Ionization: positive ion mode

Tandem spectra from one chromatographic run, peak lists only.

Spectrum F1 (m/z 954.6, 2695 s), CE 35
<mass>936.9 926.4 895.8 884.7 873.2 836.9 818.6 699.4 698.5 659.4 638.5 630.5 613.5 543.5 536.2 475.4 443.4 291.1</mass>
<ab>7 9 14 8 8 5 6 14 5 14 7 7 100 10 10 5 11 6</ab>

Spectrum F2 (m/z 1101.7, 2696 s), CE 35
<mass>1083.7 1073.4 1043.4 988.4 970.5 892.5 891.5 745.3 730.4 665.3 647.3 632.3 607.3 504.2 486.3 485.3 391.3 339.2</mass>
<ab>31 4 18 5 7 6 6 3 3 100 30 3 10 5 8 23 3 5</ab>

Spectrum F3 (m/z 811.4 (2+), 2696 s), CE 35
<mass>1222.6 1221.7 1166.5 1165.6 1164.6 1066.5 1065.5 801.9 793.5 789.0 788.2 737.5 736.7 723.5 722.7 680.5 679.9 666.2</mass>
<ab>5 5 6 18 12 7 8 5 14 8 18 26 100 6 13 41 24 14</ab>

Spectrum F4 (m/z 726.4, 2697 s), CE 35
<mass>707.5 666.2 648.8 627.4 610.2 609.4 608.3 563.4 546.1 523.7 522.4 471.6 470.4 465.7 454.3 431.0 428.6 416.4</mass>
<ab>17 8 6 15 16 96 100 10 7 12 7 5 4 8 12 6 6 6</ab>

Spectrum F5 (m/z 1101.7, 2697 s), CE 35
<mass>1083.7 1083.0 1043.7 1043.1 988.3 970.6 892.4 891.5 745.5 665.3 647.2 632.4 607.4 504.3 486.3 485.2 391.1 339.2</mass>
<ab>31 4 15 6 6 6 6 8 4 100 28 4 9 7 5 21 4 6</ab>

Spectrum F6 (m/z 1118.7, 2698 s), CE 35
<mass>1099.7 1091.8 1075.3 1057.0 1008.8 1001.4 985.9 962.6 959.5 957.7 900.7 861.8 776.0 765.7 743.6 620.3 408.5</mass>
<ab>32 100 22 6 18 9 46 38 37 17 27 26 18 12 54 14 22</ab>

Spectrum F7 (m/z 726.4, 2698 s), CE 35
<mass>709.3 708.4 707.3 691.4 627.6 614.4 609.4 608.4 597.7 585.1 564.2 563.4 562.4 520.5 504.7 499.6 488.4 339.4</mass>
<ab>18 43 32 14 19 10 100 71 19 13 15 20 13 15 13 17 31 19</ab>

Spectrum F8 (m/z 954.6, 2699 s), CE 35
<mass>837.7 758.1 757.2 683.2 646.4 613.6 612.8 595.6 551.2 533.7 521.6 475.4 447.3 405.5 387.8 333.3 331.8 269.0</mass>
<ab>5 7 25 10 5 100 6 23 11 7 10 6 8 6 8 5 13 13</ab>

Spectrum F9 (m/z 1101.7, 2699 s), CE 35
<mass>1083.6 1073.4 1043.5 988.4 970.5 892.5 891.5 745.2 665.3 647.4 632.4 607.4 514.3 504.1 486.2 485.2 391.2 339.2</mass>
<ab>27 3 14 4 5 7 6 6 100 25 4 6 3 3 8 14 4 4</ab>

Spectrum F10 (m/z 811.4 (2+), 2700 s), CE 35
<mass>1222.6 1221.6 1165.6 1164.6 1066.6 1065.5 801.9 794.0 793.1 789.0 788.2 737.5 736.7 723.6 722.7 680.5 679.8 666.2</mass>
<ab>6 5 14 14 8 6 5 5 7 6 17 31 100 5 14 40 21 12</ab>

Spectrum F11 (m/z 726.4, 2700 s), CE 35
<mass>707.4 685.4 679.6 639.3 628.4 627.3 613.4 610.2 609.3 608.1 585.3 564.2 556.5 546.4 545.3 503.0 466.2 288.3</mass>
<ab>8 4 9 6 4 10 8 4 100 37 7 5 7 5 4 5 3 5</ab>

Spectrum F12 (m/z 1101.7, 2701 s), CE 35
<mass>1083.6 1043.4 988.5 970.4 892.6 891.6 665.2 647.3 632.3 607.3 598.4 514.2 504.3 486.3 485.3 391.4 372.2 339.1</mass>
<ab>32 20 6 7 6 9 100 38 3 12 3 5 3 9 24 4 3 4</ab>

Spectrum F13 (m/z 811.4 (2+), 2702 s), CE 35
<mass>1222.6 1221.7 1165.6 1164.5 1066.5 1065.5 801.8 793.2 789.2 788.2 737.4 736.6 723.5 722.6 680.5 679.8 667.0 666.1</mass>
<ab>5 5 11 15 5 6 5 7 4 18 17 100 4 11 31 26 4 11</ab>

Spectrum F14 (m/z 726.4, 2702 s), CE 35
<mass>709.6 708.3 702.8 697.4 692.6 640.5 637.4 614.2 609.3 608.3 595.4 563.2 554.7 543.4 475.2 293.4 277.3 259.9</mass>
<ab>5 4 4 6 4 8 6 4 100 55 10 22 9 5 4 5 6 8</ab>

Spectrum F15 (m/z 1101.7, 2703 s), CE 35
<mass>1083.6 1073.5 1043.4 988.5 970.5 892.4 891.4 745.3 665.2 647.3 632.2 607.4 598.4 536.4 504.2 486.3 485.3 339.2</mass>
<ab>36 3 21 5 6 4 6 4 100 27 4 8 4 4 5 10 18 4</ab>

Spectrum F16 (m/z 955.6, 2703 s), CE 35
<mass>938.5 912.6 874.1 867.6 838.0 831.5 786.8 697.4 614.4 613.4 593.4 577.4 540.5 521.2 520.5 443.2 361.6 335.4</mass>
<ab>19 14 100 21 27 27 28 34 31 59 12 24 11 28 17 11 19 10</ab>

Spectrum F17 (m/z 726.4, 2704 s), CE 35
<mass>708.8 707.3 690.6 688.5 641.6 640.4 628.5 609.5 608.8 607.9 585.7 563.0 523.3 500.2 441.3 399.9 301.6 300.3</mass>
<ab>37 74 18 9 31 17 24 99 100 84 8 18 12 10 11 9 11 12</ab>

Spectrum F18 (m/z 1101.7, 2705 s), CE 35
<mass>1083.6 1073.4 1043.4 988.5 970.6 892.4 891.5 875.3 665.3 647.3 637.3 607.3 598.3 504.3 486.3 485.3 357.3 339.2</mass>
<ab>37 5 17 3 7 6 13 4 100 37 3 11 6 4 8 25 4 6</ab>

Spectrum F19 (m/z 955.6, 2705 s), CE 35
<mass>938.4 898.5 873.9 821.9 813.8 793.3 776.8 757.2 660.7 614.4 613.4 596.5 551.4 537.5 507.2 394.5 379.3 335.3</mass>
<ab>11 36 23 21 9 30 27 11 31 100 43 47 12 22 20 29 14 53</ab>

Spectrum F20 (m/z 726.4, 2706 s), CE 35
<mass>707.5 685.2 680.1 638.4 627.3 613.4 612.4 609.2 608.3 579.5 564.6 563.1 539.5 502.5 483.0 476.3 473.5 304.2</mass>
<ab>5 6 8 8 5 3 4 100 70 6 4 6 4 4 3 9 5 3</ab>

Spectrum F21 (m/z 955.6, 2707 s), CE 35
<mass>937.2 920.1 873.7 841.5 668.4 660.4 614.4 613.4 596.4 593.6 592.4 547.3 517.4 502.1 448.3 429.2 406.3 402.5</mass>
<ab>60 43 71 51 90 26 21 100 42 24 26 35 38 34 24 26 25 30</ab>

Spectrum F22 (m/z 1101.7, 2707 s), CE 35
<mass>1083.7 1073.5 1043.6 988.4 970.5 892.3 891.2 873.6 745.3 665.2 647.3 607.3 504.2 486.3 485.3 391.4 372.2 339.2</mass>
<ab>40 7 20 6 7 5 9 3 4 100 41 10 6 10 26 4 4 10</ab>

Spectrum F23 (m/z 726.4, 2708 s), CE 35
<mass>726.0 707.5 697.2 667.3 654.4 628.3 627.5 614.7 610.2 609.3 608.3 578.4 564.2 562.5 546.3 514.9 488.4 285.1</mass>
<ab>3 6 4 4 3 5 8 3 6 60 100 7 21 5 5 6 3 4</ab>

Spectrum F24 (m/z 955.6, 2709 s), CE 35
<mass>937.5 918.8 874.0 843.3 832.6 819.0 702.5 673.5 667.4 661.1 629.4 614.5 613.7 596.3 571.6 443.6 336.3 294.0</mass>
<ab>26 31 97 35 27 92 40 44 26 51 25 100 51 45 28 30 55 34</ab>

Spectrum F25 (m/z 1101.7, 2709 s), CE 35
<mass>1083.5 1073.4 1043.4 988.5 970.5 892.4 891.5 665.3 647.3 632.4 607.3 514.2 504.3 486.4 485.4 372.2 357.2 339.3</mass>
<ab>28 3 17 6 5 5 10 100 27 4 10 3 3 7 20 2 2 4</ab>

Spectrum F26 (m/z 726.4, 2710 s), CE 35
<mass>708.2 707.1 703.4 671.8 627.4 609.3 608.2 584.9 581.5 575.9 562.9 545.1 523.4 488.8 483.3 466.9 401.3 397.4</mass>
<ab>10 12 9 9 19 100 48 4 6 6 17 5 4 10 7 4 7 5</ab>

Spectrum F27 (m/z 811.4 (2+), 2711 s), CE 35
<mass>1222.5 1221.7 1166.6 1165.6 1164.5 1066.5 1065.5 994.5 794.0 793.1 789.0 788.2 737.5 736.6 722.7 681.0 680.1 666.1</mass>
<ab>6 5 4 14 18 7 6 3 5 6 4 16 30 100 16 11 52 14</ab>

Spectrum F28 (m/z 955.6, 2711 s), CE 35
<mass>938.4 937.6 919.7 874.4 799.3 696.6 676.4 660.2 614.5 613.5 610.2 595.5 498.4 473.3 457.6 326.2 318.4 313.5</mass>
<ab>47 100 29 75 26 36 50 29 65 80 37 52 25 40 35 25 23 36</ab>

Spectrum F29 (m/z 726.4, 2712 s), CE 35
<mass>708.6 707.9 685.6 680.4 679.7 655.6 627.5 613.0 609.6 608.5 607.7 595.8 546.0 502.3 349.3 318.9 289.4 225.1</mass>
<ab>7 15 8 15 8 6 24 16 41 100 41 9 7 12 7 7 12 11</ab>

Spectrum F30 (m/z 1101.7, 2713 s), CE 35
<mass>1083.7 1073.6 1043.5 988.3 970.6 892.4 891.5 834.3 745.3 665.3 647.3 632.2 607.3 598.3 486.3 485.3 372.3 339.2</mass>
<ab>29 4 26 5 6 9 5 4 3 100 31 3 12 4 9 16 3 6</ab>
